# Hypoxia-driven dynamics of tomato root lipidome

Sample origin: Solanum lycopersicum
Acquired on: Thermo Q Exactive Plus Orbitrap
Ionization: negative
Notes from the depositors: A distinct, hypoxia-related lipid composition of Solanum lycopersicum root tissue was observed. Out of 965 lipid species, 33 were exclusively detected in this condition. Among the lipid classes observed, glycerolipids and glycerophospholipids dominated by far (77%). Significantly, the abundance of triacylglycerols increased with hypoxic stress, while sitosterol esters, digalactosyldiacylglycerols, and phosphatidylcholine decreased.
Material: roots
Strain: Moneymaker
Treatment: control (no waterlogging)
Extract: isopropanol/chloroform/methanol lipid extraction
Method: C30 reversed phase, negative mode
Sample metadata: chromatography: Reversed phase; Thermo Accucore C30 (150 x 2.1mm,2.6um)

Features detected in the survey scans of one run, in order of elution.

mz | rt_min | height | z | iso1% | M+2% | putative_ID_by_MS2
113.9249 | 7.06 | 8.5e5 | - | - | - |
426.1718 | 7.09 | 2.1e6 | 1 | 27 | - |
647.3892 | 7.09 | 1.8e6 | 1 | 39 | 11 |
381.1740 | 7.09 | 1.8e6 | 1 | 24 | 5 |
601.3835 | 7.12 | 7.3e6 | 1 | 43 | 8 |
761.3665 | 7.12 | 9.5e5 | 1 | 50 | 21 |
447.3328 | 7.22 | 8.3e6 | 1 | 25 | 4 |
515.3199 | 7.22 | 1.7e6 | 1 | 29 | 6 |
499.3642 | 7.25 | 9.7e5 | 1 | 32 | 7 | C28H51O7-
113.9249 | 7.44 | 1.1e6 | - | - | - |
158.9744 | 7.46 | 2.3e7 | - | - | - |
465.3044 | 7.60 | 1.1e6 | 1 | 36 | 4 |
100.9322 | 7.65 | 5.3e6 | - | - | - |
117.9350 | 7.65 | 1.1e6 | - | - | - |
134.8934 | 7.65 | 1.0e6 | - | - | - |
133.9224 | 7.65 | 8.6e5 | 1 | 11 | - |
477.2945 | 7.68 | 2.0e7 | 1 | 33 | 4 |
523.3000 | 7.68 | 2.8e6 | 1 | 33 | 4 |
547.3431 | 7.68 | 1.5e6 | 1 | 34 | 7 |
591.2876 | 7.68 | 1.3e6 | 1 | 37 | 7 |
491.3205 | 7.68 | 1.3e6 | 1 | 32 | - |
637.2776 | 7.68 | 9.6e5 | 1 | 39 | 16 |
487.3002 | 7.86 | 9.6e5 | 1 | 33 | 4 |
401.2633 | 7.89 | 3.5e6 | 1 | 26 | 4 |
112.9842 | 8.02 | 2.2e7 | - | - | - |
158.9745 | 8.02 | 2.2e7 | - | - | - |
113.9249 | 8.02 | 9.9e5 | - | - | - |
547.3431 | 8.32 | 8.5e5 | 1 | 41 | 9 |
113.9249 | 8.48 | 9.2e5 | - | - | - |
669.4588 | 8.66 | 8.8e5 | 1 | 42 | 14 |
493.3359 | 8.85 | 2.3e6 | 1 | 31 | 4 |
117.9350 | 8.85 | 1.1e6 | - | - | - |
415.2791 | 8.88 | 2.5e6 | 1 | 31 | 4 |
428.1871 | 8.88 | 1.5e6 | 1 | 31 | - |
134.8934 | 8.88 | 9.6e5 | - | - | - |
116.9272 | 8.90 | 1.1e7 | - | - | - |
117.9273 | 8.90 | 1.3e6 | 1 | 9 | 3 |
113.9249 | 8.90 | 9.5e5 | - | - | - |
100.9322 | 8.93 | 5.0e6 | - | - | - |
117.9350 | 8.93 | 1.2e6 | - | - | - |
158.9744 | 8.96 | 2.5e7 | - | - | - |
383.1897 | 8.96 | 1.7e6 | 1 | 23 | - |
113.9249 | 9.31 | 9.2e5 | - | - | - |
258.9008 | 9.31 | 9.1e5 | - | - | - |
669.4462 | 9.33 | 3.7e6 | 1 | 46 | 13 |
715.4519 | 9.33 | 1.0e6 | 1 | 49 | 14 |
536.3722 | 9.41 | 3.5e6 | 1 | 29 | 6 |
736.4927 | 9.44 | 1.8e6 | 1 | 45 | 11 | C41H72NO8P [M-H]-
789.4799 | 9.44 | 1.6e6 | 1 | 47 | 12 |
409.3113 | 9.49 | 5.3e6 | 1 | 28 | 5 |
212.9104 | 9.52 | 8.7e5 | - | - | - |
100.9322 | 9.57 | 4.2e6 | - | - | - |
515.3313 | 9.68 | 1.2e6 | 1 | 32 | 3 |
113.9249 | 9.68 | 8.7e5 | - | - | - |
429.2944 | 9.81 | 1.7e7 | 1 | 28 | 4 |
158.9744 | 9.81 | 1.6e7 | - | - | - |
100.9322 | 9.81 | 4.5e6 | - | - | - |
475.3000 | 9.81 | 2.3e6 | 1 | 29 | 5 |
159.9746 | 9.81 | 1.8e6 | - | - | - |
543.2876 | 9.81 | 1.2e6 | 1 | 25 | 3 |
589.2775 | 9.81 | 9.0e5 | 1 | 43 | 12 |
791.4955 | 9.97 | 1.8e6 | 1 | 49 | 16 |
165.9781 | 10.00 | 2.4e6 | - | - | - |
822.5293 | 10.23 | 9.5e6 | 1 | 49 | 14 | PC 36:6, C44H76NO8P [M+HCOO]-
981.5794 | 10.30 | 4.2e6 | 1 | 59 | 20 |
855.5031 | 10.30 | 1.8e6 | 1 | 45 | 14 | PI 36:5, C45H77O13P [M-H]-
100.9322 | 10.40 | 3.6e6 | - | - | - |
738.5084 | 10.40 | 3.4e6 | 1 | 43 | 12 |
116.9198 | 10.46 | 1.2e6 | - | - | - |
212.9103 | 10.46 | 1.1e6 | - | - | - |
545.3571 | 10.51 | 2.6e7 | 1 | 40 | 6 |
591.3627 | 10.51 | 6.2e6 | 1 | 39 | 7 |
705.3400 | 10.51 | 9.6e5 | 1 | 46 | 16 |
659.3503 | 10.54 | 1.3e6 | 1 | 49 | 10 |
734.4769 | 10.62 | 8.2e6 | 1 | 45 | 12 | C41H70NO8P [M-H]-
355.3219 | 10.62 | 1.6e6 | 1 | 24 | 3 |
158.9744 | 10.67 | 1.3e7 | - | - | - |
767.4869 | 10.75 | 9.6e5 | 1 | 45 | 12 | PG 36:5, C42H73O10P [M-H]-
258.9008 | 10.75 | 8.3e5 | - | - | - |
764.4875 | 10.78 | 1.5e6 | 1 | 46 | 13 |
443.3103 | 10.81 | 1.1e6 | 1 | 28 | 4 |
113.9249 | 10.91 | 8.4e5 | - | - | - |
115.9193 | 10.94 | 1.7e7 | - | - | - |
144.9223 | 10.94 | 1.1e7 | - | - | - |
116.9271 | 10.94 | 9.7e6 | - | - | - |
100.9322 | 10.94 | 4.4e6 | - | - | - |
116.9196 | 10.94 | 2.1e6 | - | - | - |
798.5294 | 10.94 | 1.1e6 | 1 | 47 | 15 |
117.9350 | 10.97 | 1.2e6 | - | - | - |
117.9273 | 10.97 | 1.1e6 | - | - | - |
145.9225 | 10.99 | 1.3e6 | - | - | - |
158.9744 | 11.10 | 1.6e7 | 1 | 3 | 3 |
132.9222 | 11.10 | 5.9e6 | - | - | - |
159.9746 | 11.10 | 2.0e6 | - | - | - |
156.9800 | 11.10 | 8.4e5 | 1 | 4 | - |
786.5294 | 11.33 | 1.1e6 | 1 | 51 | 12 |
824.5451 | 11.34 | 2.4e7 | 1 | 49 | 14 | PC 36:5, C44H78NO8P [M+HCOO]-
831.5029 | 11.40 | 7.2e6 | 1 | 48 | 14 | PI 34:3, C43H77O13P [M-H]-
857.5185 | 11.41 | 1.4e6 | 1 | 54 | 16 |
819.5272 | 11.43 | 7.4e6 | 1 | 49 | 14 |
983.5949 | 11.47 | 8.4e5 | 1 | 58 | 20 |
564.4035 | 11.54 | 1.9e6 | 1 | 30 | 7 |
737.5089 | 11.57 | 3.3e6 | 1 | 53 | 17 |
808.5138 | 11.57 | 2.0e6 | 1 | 44 | 12 |
165.9780 | 11.57 | 1.2e6 | - | - | - |
783.5144 | 11.57 | 1.1e6 | 1 | 54 | 19 |
786.5294 | 11.62 | 8.6e5 | - | - | - |
543.3626 | 11.65 | 1.7e6 | 1 | 37 | 4 |
736.4925 | 11.84 | 2.5e7 | 1 | 45 | 11 | PE 36:5, C41H72NO8P [M-H]-
743.4872 | 11.91 | 4.4e6 | 1 | 44 | 10 | PG 34:3, C40H73O10P [M-H]-
457.3259 | 11.94 | 5.2e6 | 1 | 32 | 4 |
766.5029 | 11.94 | 1.4e6 | 1 | 48 | 12 |
158.9744 | 11.97 | 1.5e7 | - | - | - |
758.5425 | 12.10 | 2.4e7 | 1 | 46 | 12 | C41H76NO11-
845.5187 | 12.10 | 2.6e6 | 1 | 45 | 13 | PI 35:3, C44H79O13P [M-H]-
872.5198 | 12.10 | 2.1e6 | 1 | 58 | 21 |
712.5349 | 12.10 | 1.3e6 | 1 | 50 | 11 |
826.5299 | 12.12 | 9.5e5 | 1 | 49 | - |
159.9746 | 12.15 | 1.8e6 | 1 | 11 | - |
158.9744 | 12.17 | 1.6e7 | 1 | 4 | 3 |
339.2330 | 12.17 | 8.5e5 | 1 | 23 | - |
112.9842 | 12.28 | 2.2e7 | - | - | - |
115.9193 | 12.28 | 1.7e7 | 1 | 0 | 6 |
144.9223 | 12.28 | 1.1e7 | 1 | 1 | 2 |
116.9271 | 12.28 | 9.5e6 | - | - | - |
132.9222 | 12.28 | 5.6e6 | - | - | - |
100.9322 | 12.28 | 4.0e6 | - | - | - |
116.9195 | 12.28 | 1.8e6 | 1 | 8 | 26 |
145.9225 | 12.28 | 1.2e6 | 1 | 10 | - |
258.9008 | 12.28 | 9.7e5 | - | - | - |
212.9103 | 12.28 | 9.1e5 | - | - | - |
117.9350 | 12.31 | 1.1e6 | - | - | - |
686.4769 | 12.39 | 1.5e6 | 1 | 40 | 10 |
465.3737 | 12.49 | 8.4e5 | 1 | 38 | 6 |
144.9223 | 12.50 | 1.6e6 | - | - | - |
144.9223 | 12.53 | 1.5e6 | - | - | - |
788.5452 | 12.56 | 1.9e6 | 1 | 44 | 12 | PC 33:2, C41H78NO8P [M+HCOO]-
826.5607 | 12.59 | 2.4e7 | 1 | 52 | 15 |
757.5029 | 12.59 | 1.4e6 | 1 | 48 | 14 | PG 35:3, C41H75O10P [M-H]-
833.5186 | 12.65 | 1.3e7 | 1 | 49 | 14 | PI 34:2, C43H79O13P [M-H]-
800.5451 | 12.65 | 8.2e6 | 1 | 46 | 13 | PC 34:3, C42H78NO8P [M+HCOO]-
821.5427 | 12.71 | 1.8e6 | 1 | 49 | 15 |
810.5296 | 12.76 | 1.9e6 | 1 | 50 | 14 |
959.5951 | 12.76 | 1.2e6 | 1 | 54 | 19 |
784.5137 | 12.78 | 8.7e5 | 1 | 46 | 13 |
772.5584 | 12.84 | 3.7e6 | 1 | 47 | 13 | C42H78NO11-
144.9223 | 12.86 | 3.7e6 | - | - | - |
383.3532 | 12.91 | 1.7e6 | 1 | 27 | 4 |
788.5452 | 12.91 | 1.3e6 | 1 | 47 | 13 | PC 33:2, C41H78NO8P [M+HCOO]-
100.9322 | 12.95 | 1.7e6 | - | - | - |
134.8934 | 13.01 | 2.4e6 | - | - | - |
845.4280 | 13.01 | 9.2e5 | 1 | 57 | 20 |
700.4927 | 13.15 | 1.6e6 | 1 | 41 | 9 | PE 33:2, C38H72NO8P [M-H]-
738.5084 | 13.18 | 2.8e7 | 1 | 46 | 11 | PE 36:4, C41H74NO8P [M-H]-
745.5027 | 13.18 | 8.9e6 | 1 | 46 | 11 | PG 34:2, C40H75O10P [M-H]-
742.5027 | 13.20 | 1.7e6 | 1 | 45 | 14 |
712.4926 | 13.21 | 1.5e7 | 1 | 42 | 10 | PE 34:3, C39H72NO8P [M-H]-
840.5763 | 13.34 | 2.7e6 | 1 | 52 | 15 |
847.5342 | 13.36 | 6.2e6 | 1 | 48 | 14 | PI 35:2, C44H81O13P [M-H]-
814.5608 | 13.39 | 5.7e6 | 1 | 50 | 13 | PC 35:3, C43H80NO8P [M+HCOO]-
700.4926 | 13.47 | 2.2e6 | 1 | 41 | 10 | PE 33:2, C38H72NO8P [M-H]-
158.9744 | 13.61 | 1.3e7 | - | - | - |
740.5467 | 13.61 | 2.9e6 | 1 | 45 | 11 |
115.9193 | 13.69 | 1.3e7 | 1 | 0 | 7 |
100.9322 | 13.69 | 3.4e6 | - | - | - |
112.9842 | 13.71 | 2.5e7 | 1 | 2 | - |
158.9744 | 13.71 | 1.5e7 | 1 | 3 | 3 |
144.9223 | 13.71 | 8.2e6 | 1 | 1 | 1 |
116.9272 | 13.71 | 8.0e6 | - | - | - |
132.9222 | 13.71 | 4.6e6 | - | - | - |
159.9746 | 13.71 | 1.7e6 | 1 | 11 | - |
116.9196 | 13.71 | 1.6e6 | 1 | 7 | 22 |
117.9350 | 13.71 | 1.2e6 | - | - | - |
145.9225 | 13.71 | 9.8e5 | 1 | 10 | - |
212.9103 | 13.71 | 9.4e5 | - | - | - |
585.4315 | 13.77 | 8.9e5 | 1 | 46 | 12 |
759.5185 | 13.93 | 2.1e6 | 1 | 47 | 12 | PG 35:2, C41H77O10P [M-H]-
726.5084 | 13.93 | 1.9e6 | 1 | 45 | - |
802.5607 | 13.97 | 3.0e7 | 1 | 48 | 13 |
823.5580 | 14.07 | 1.8e6 | 1 | 55 | 16 |
961.6106 | 14.09 | 2.3e6 | 1 | 55 | 19 |
786.5293 | 14.11 | 2.8e6 | 1 | 47 | 14 |
828.5764 | 14.18 | 4.9e6 | 1 | 49 | 14 |
575.5386 | 14.23 | 1.2e7 | 1 | 36 | 8 |
643.5262 | 14.23 | 2.4e6 | 1 | 40 | 7 |
805.5713 | 14.23 | 1.7e6 | 1 | 60 | 20 |
689.5165 | 14.26 | 1.2e6 | 1 | 56 | 15 |
158.9744 | 14.34 | 1.2e7 | 1 | 3 | 3 |
144.9223 | 14.34 | 6.0e6 | 1 | 1 | 1 |
116.9272 | 14.34 | 6.0e6 | - | - | - |
132.9222 | 14.34 | 3.4e6 | - | - | - |
100.9322 | 14.34 | 2.4e6 | - | - | - |
115.9193 | 14.37 | 1.0e7 | 1 | 0 | 8 |
159.9746 | 14.37 | 1.3e6 | 1 | 10 | - |
116.9195 | 14.37 | 1.1e6 | 1 | 8 | 24 |
797.6045 | 14.39 | 1.2e6 | 1 | 44 | 12 |
721.5027 | 14.52 | 1.5e6 | 1 | 42 | 10 | PG 32:0, C38H75O10P [M-H]-
100.9321 | 14.54 | 9.0e5 | - | - | - |
714.5082 | 14.61 | 4.7e7 | 1 | 43 | 10 | PE 34:2, C39H74NO8P [M-H]-
537.4313 | 14.67 | 3.4e6 | 1 | 40 | 10 |
